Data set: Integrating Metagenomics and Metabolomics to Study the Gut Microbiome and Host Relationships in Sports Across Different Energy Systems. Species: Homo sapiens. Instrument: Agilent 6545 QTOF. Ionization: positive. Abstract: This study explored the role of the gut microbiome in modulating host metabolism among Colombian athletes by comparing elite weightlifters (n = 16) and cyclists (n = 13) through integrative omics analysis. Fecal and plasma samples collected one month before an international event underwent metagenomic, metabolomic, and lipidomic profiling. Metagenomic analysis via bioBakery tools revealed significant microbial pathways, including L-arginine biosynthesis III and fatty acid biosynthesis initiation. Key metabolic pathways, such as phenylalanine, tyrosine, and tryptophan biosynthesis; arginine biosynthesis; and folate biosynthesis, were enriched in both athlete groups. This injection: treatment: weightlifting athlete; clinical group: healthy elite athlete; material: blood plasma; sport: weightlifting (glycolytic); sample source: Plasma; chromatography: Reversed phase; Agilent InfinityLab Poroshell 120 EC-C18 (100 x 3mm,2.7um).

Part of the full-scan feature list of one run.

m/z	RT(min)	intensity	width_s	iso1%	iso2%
132.101	2.68	1.9e3	6	-	-
132.044	2.70	4.1e3	4	-	-
87.924	2.70	1.9e3	17	-	-
89.940	2.72	2.7e3	13	-	-
275.048	2.77	2.8e3	4	-	-
162.055	2.77	1.4e3	5	-	-
157.044	2.77	1.2e3	4	-	-
485.359	2.78	1.8e3	23	43	-
302.197	2.82	1.2e3	16	-	-
244.155	2.83	2.7e3	4	-	-
959.964	2.83	1.4e3	24	-	-
71.929	2.87	4.5e3	106	-	-
123.117	2.87	1.6e3	7	-	-
134.060	2.90	3.2e3	5	-	-
71.940	2.90	2.9e3	59	-	-
133.052	2.90	1.9e3	6	-	-
132.045	2.91	2.7e3	5	-	-
143.073	2.95	8.3e3	5	-	-
115.054	2.95	5.2e3	5	-	-
189.087	2.95	2.1e3	9	-	-
132.081	2.95	1.5e3	11	-	-
189.099	2.95	1.4e3	4	-	-
142.065	2.96	5.9e3	5	-	-
117.057	2.96	4.3e3	5	-	-
117.070	2.96	2.8e3	5	-	-
160.075	2.96	2.2e3	15	-	-
128.951	2.96	1.4e3	18	-	-
188.097	2.98	5.8e3	6	-	-
97.008	2.98	2.0e3	23	-	-
138.964	3.00	1.4e3	4	-	-
133.086	3.00	1.2e3	5	-	-
283.176	3.01	4.5e3	4	-	-
120.081	3.03	1.5e3	5	-	-
117.935	3.03	1.3e3	10	-	-
121.072	3.06	1.7e3	146	-	-
93.984	3.08	2.2e3	10	-	-
195.120	3.10	1.4e3	4	-	-
187.097	3.11	2.4e3	4	-	-
246.186	3.11	1.5e3	4	-	-
58.998	3.13	1.2e3	7	-	-
105.935	3.15	5.1e3	130	-	-
119.089	3.15	1.3e3	13	-	-
123.043	3.16	2.5e3	4	-	-
110.071	3.18	3.5e3	5	-	-
106.992	3.18	3.0e3	68	-	-
99.967	3.18	1.2e3	286	-	-
102.947	3.20	1.2e3	6	-	-
79.007	3.20	1.2e3	21	-	-
77.039	3.23	7.5e3	4	-	-
586.378	3.23	5.1e3	10	-	-
187.097	3.23	3.6e3	4	-	-
95.049	3.23	2.4e3	6	-	-
105.044	3.23	2.1e3	3	-	-
99.958	3.24	1.7e3	18	-	-
102.091	3.26	3.7e3	10	13	-
302.196	3.26	1.8e3	9	-	-
293.191	3.26	1.6e3	8	36	-
202.108	3.28	3.6e3	9	-	-
587.381	3.28	1.4e3	9	-	-
316.212	3.29	2.1e3	6	-	-
123.117	3.29	1.9e3	12	-	-
193.138	3.29	1.4e3	6	-	-
72.946	3.31	2.6e3	125	-	-
122.054	3.31	1.6e3	15	-	-
265.119	3.33	4.6e3	4	-	-
303.074	3.33	4.2e3	5	-	-
147.076	3.33	3.8e3	4	-	-
129.066	3.33	2.8e3	4	-	-
307.088	3.33	1.8e3	3	-	-
136.076	3.34	3.8e3	5	-	-
84.044	3.34	3.3e3	3	-	-
102.055	3.34	1.4e3	9	-	-
327.202	3.38	5.4e3	4	-	-
116.975	3.38	1.4e3	4	-	-
118.098	3.39	1.3e3	79	-	-
174.185	3.41	1.9e3	33	-	-
96.938	3.43	1.7e3	4	-	-
173.081	3.51	1.7e3	4	-	-
340.259	3.54	2.0e3	16	-	-
599.391	3.61	1.7e3	6	39	-
959.965	3.61	1.3e3	27	-	-
122.054	3.62	1.4e3	34	-	-
371.227	3.66	3.5e3	6	18	-
388.254	3.66	2.4e3	6	-	-
685.388	3.67	1.6e3	5	-	-
97.953	3.76	1.5e3	8	-	-
346.009	3.81	3.6e3	6	-	-
194.973	3.81	2.6e3	4	-	-
179.987	3.81	2.2e3	3	-	-
347.016	3.81	2.0e3	5	-	-
163.007	3.81	1.5e3	5	-	-
201.160	3.81	1.5e3	5	-	-
164.016	3.81	1.2e3	4	-	-
258.985	3.81	1.2e3	4	-	-
599.390	3.82	2.8e3	6	47	-
197.039	3.82	1.4e3	4	-	-
123.117	3.84	1.3e3	6	-	-
432.280	3.90	5.8e3	5	-	-
415.254	3.92	3.3e3	5	21	-
173.107	3.92	2.0e3	7	-	-
